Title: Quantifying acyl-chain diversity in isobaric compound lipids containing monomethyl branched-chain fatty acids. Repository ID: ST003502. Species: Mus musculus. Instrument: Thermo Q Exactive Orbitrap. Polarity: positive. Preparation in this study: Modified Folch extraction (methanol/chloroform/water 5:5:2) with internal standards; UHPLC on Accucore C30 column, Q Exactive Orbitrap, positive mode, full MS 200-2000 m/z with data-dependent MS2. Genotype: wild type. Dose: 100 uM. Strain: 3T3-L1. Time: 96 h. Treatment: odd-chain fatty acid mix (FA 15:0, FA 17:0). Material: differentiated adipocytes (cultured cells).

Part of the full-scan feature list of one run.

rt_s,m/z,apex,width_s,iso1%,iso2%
1544,976.8320,3.5e5,7,-,-
1545,888.8907,1.1e6,6,-,-
1545,887.7464,9.3e5,6,-,-
1546,950.8156,3.3e6,8,72,-
1546,883.7143,3.2e6,9,53,23
1546,1738.5055,1.2e6,6,131,69
1546,590.4253,5.2e5,4,-,-
1546,861.7312,4.3e5,5,-,-
1546,603.5338,3.1e6,9,42,15
1546,821.7414,2.9e6,3,-,-
1546,1712.4918,2.7e6,6,115,85
1546,845.7571,1.4e6,8,-,-
1546,847.7578,1.3e6,11,-,-
1546,792.7074,1.1e6,4,-,-
1546,818.7215,1.1e6,4,-,-
1547,832.7749,3.5e6,7,48,-
1547,509.4923,8.6e5,6,-,-
1547,550.5266,3.9e5,5,-,-
1549,561.5228,2.1e6,6,46,-
1549,1708.5376,1.7e6,5,53,-
1549,1707.5331,9.8e5,6,-,-
1549,215.6949,9.4e5,9,-,-
1549,215.9456,5.6e5,8,-,-
1549,461.3617,3.5e5,6,-,-
1550,896.7976,1.4e6,9,-,-
1551,1681.5190,3.3e6,5,87,55
1551,1686.4757,3.2e6,8,129,83
1551,819.7440,2.1e6,5,-,-
1551,1663.4662,1.2e6,8,-,-
1551,851.7474,5.8e5,8,-,-
1552,1655.5062,3.9e6,7,110,83
1552,209.1910,1.5e6,9,-,-
1552,533.4921,1.4e6,9,-,-
1552,857.6981,3.8e6,9,54,31
1552,821.7435,2.5e6,5,-,-
1552,846.7555,2.3e6,11,-,-
1552,794.7220,1.9e6,6,-,-
1553,834.7531,4.3e6,3,56,-
1553,808.7356,2.7e6,6,66,-
1553,523.5075,2.2e6,8,36,-
1553,790.7353,1.2e6,6,-,-
1553,807.7266,1.0e6,4,-,-
1553,209.4417,7.5e5,9,-,-
1555,1629.4899,2.7e6,5,120,72
1555,548.4746,4.9e5,9,-,-
1556,1634.4451,3.6e6,9,112,72
1556,880.7751,3.4e6,8,75,-
1556,1603.4747,1.6e6,5,114,56
1556,561.4869,1.5e6,15,-,-
1556,522.4954,8.6e5,10,-,-
1556,624.5062,8.2e5,3,-,-
1556,623.5025,7.8e5,8,-,-
1556,202.6871,7.3e5,8,-,-
1557,523.4713,3.1e6,9,48,-
1557,371.1004,4.5e5,24,-,-
1558,1608.4293,1.9e6,7,134,88
1558,789.7325,1.2e6,12,-,-
1558,521.4921,2.5e6,9,-,-
1558,893.7577,2.2e6,11,70,-
1558,562.4903,6.1e5,17,-,-
1558,313.2729,6.0e5,4,-,-
1559,831.6839,2.3e6,8,69,23
1559,912.7999,2.0e6,8,56,-
1559,763.7163,1.7e6,10,41,-
1559,521.4562,1.1e6,12,-,-
1559,879.7417,8.7e5,8,53,-
1560,856.7778,1.6e6,7,64,-
1561,535.4724,3.7e6,11,41,-
1561,922.8243,3.5e5,9,-,-
1562,796.7374,4.1e6,3,52,-
1562,846.7526,3.8e6,3,64,-
1562,806.7226,2.9e6,3,63,-
1562,818.7210,2.8e6,3,50,-
1562,860.7688,2.2e6,4,70,-
1562,507.4766,2.1e6,12,45,-
1562,792.7067,2.0e6,5,59,-
1562,832.7374,1.7e6,4,-,-
1562,760.5840,1.4e6,5,-,-
1562,780.7066,1.4e6,4,52,-
1562,495.4762,1.3e6,8,44,-
1562,785.6981,7.9e5,9,64,-
1562,766.6918,6.6e5,6,-,-
1562,764.5730,5.1e5,12,-,-
1562,495.4402,3.8e5,5,-,-
1562,522.4596,3.5e5,8,-,-
1563,952.8312,4.0e6,8,67,-
1563,754.7273,2.4e6,7,59,13
1563,481.4608,1.3e6,8,31,-
1563,413.2654,9.5e5,8,-,-
1563,942.8436,9.0e5,10,-,-
1563,844.7735,8.1e5,22,-,-
1563,737.7006,7.1e5,6,56,-
1563,240.2681,6.7e5,9,-,-
1563,809.7757,3.9e5,6,-,-
1564,492.4040,4.0e6,12,-,-
1564,986.9099,3.8e6,7,70,25
1564,436.3414,3.1e6,12,27,-
1564,944.8626,3.0e6,7,67,-
1564,537.5225,1.6e6,6,35,-
1564,450.3570,1.6e6,13,31,-
1564,931.7734,1.3e6,8,56,23
1564,923.7459,1.2e6,7,67,30
1564,934.8220,9.0e5,8,83,-
1564,830.7612,6.6e5,8,63,-
1564,901.7634,4.9e5,9,-,-
1564,1700.4894,3.8e5,5,161,109
1564,1674.4697,3.7e5,6,72,-
1564,958.8784,3.7e6,9,77,-
1564,509.4561,1.0e6,12,-,-
1564,448.3496,4.7e5,10,-,-
1564,996.8941,4.5e5,3,-,-
1564,1792.5484,3.7e5,3,-,-
1564,1794.5539,3.5e5,3,-,-
1564,978.8471,3.5e5,7,-,-
1565,766.7274,9.9e5,6,71,-
1565,955.8471,4.9e5,5,95,-
1565,985.8973,4.6e5,6,-,-
1565,829.7245,4.6e5,9,59,-
1565,943.8475,4.5e5,9,-,-
1565,1726.5040,4.1e5,6,133,66
1567,1766.5369,1.2e6,6,128,95
1567,617.5491,3.5e5,4,-,-
1568,897.7294,2.9e6,7,68,27
1568,984.8939,7.4e5,9,-,-
1568,970.8783,7.0e5,7,54,-
1568,875.7452,6.1e5,5,-,-
1568,913.7600,6.0e5,7,-,-
1568,914.7649,5.6e5,4,-,-
1568,957.8645,5.6e5,5,-,-
1568,854.7660,5.5e5,5,-,-
1568,590.4252,5.4e5,6,-,-
1568,949.7435,4.0e5,5,-,-
1568,964.8321,3.8e5,6,-,-
1568,651.5335,3.8e5,4,-,-
1569,1740.5234,3.3e6,5,132,75
1569,1735.5671,1.5e6,3,113,62
1570,846.7903,2.2e6,5,57,-
1570,917.8303,2.2e6,12,-,-
1570,859.7736,1.8e6,5,54,-
1570,940.8297,1.8e6,9,73,-
1570,589.5183,1.3e6,7,51,-
1570,878.7172,1.3e6,5,-,-
1570,878.8957,1.2e6,4,-,-
1570,219.1987,8.8e5,9,-,-
1570,524.5115,4.8e5,8,-,-
1570,1714.5063,3.0e6,7,139,76
1570,563.5386,1.7e6,6,-,-
1570,575.5391,7.8e5,6,-,-
1570,625.5181,7.6e5,10,-,-
1570,219.4494,5.1e5,9,-,-
1572,851.7201,3.3e6,5,-,-
1572,938.8149,2.0e6,7,61,-
1572,1709.5489,1.9e6,6,128,77
1572,313.2729,6.7e5,15,-,-
1573,605.5488,2.1e6,10,55,-
1573,561.5233,1.2e6,9,-,-
1573,265.2517,4.8e5,6,-,-
1573,599.5022,4.8e5,9,-,-
1574,871.7136,3.5e6,9,65,28
1574,591.5338,3.2e6,10,47,-
1574,212.6948,1.5e6,9,-,-
1574,547.5077,1.0e6,11,-,-
1574,212.8226,3.7e5,4,-,-
1575,1683.5378,3.6e6,6,161,76
1575,537.5232,2.8e6,8,43,-
1575,887.7440,9.9e5,10,-,-
1575,865.7612,9.8e5,4,-,-
1575,212.9456,7.3e5,10,-,-
1576,850.9181,2.1e6,8,-,-
1576,803.7481,1.3e6,9,69,-
1576,663.4527,8.0e5,25,-,-
1577,1657.5196,3.6e6,5,118,64
1577,847.7563,1.2e6,6,-,-
1577,855.8038,1.2e6,12,-,-
1577,858.7487,1.1e6,11,-,-
1578,797.7400,7.9e5,11,-,-
1578,561.4867,5.6e5,7,-,-
1579,834.7516,3.7e6,6,66,-
1579,1662.4755,3.5e6,9,148,81
1579,575.5025,3.3e6,10,42,-
1579,808.7385,3.1e6,6,62,-
1579,845.6983,2.7e6,10,70,-
1579,1631.5054,2.4e6,6,103,68
1579,825.7069,2.1e6,6,-,-
1579,806.7219,1.8e6,12,-,-
1579,858.7892,1.7e6,25,61,-
1579,792.7062,1.4e6,9,-,-
1579,860.7676,1.2e6,6,-,-
1579,875.7881,1.1e6,9,-,-
1579,818.7214,1.1e6,10,76,-
1579,206.1910,1.0e6,8,-,-
1579,760.5838,8.7e5,9,-,-
1579,206.4419,5.1e5,9,-,-
1580,1636.4602,4.3e6,7,104,66
1581,799.7146,1.3e6,10,-,-
1581,927.8184,6.2e5,7,-,-
1581,893.7564,6.1e5,3,-,-
1582,824.7058,2.8e6,6,-,-
1582,777.7319,2.4e6,9,60,-
1582,822.7863,1.4e6,14,-,-
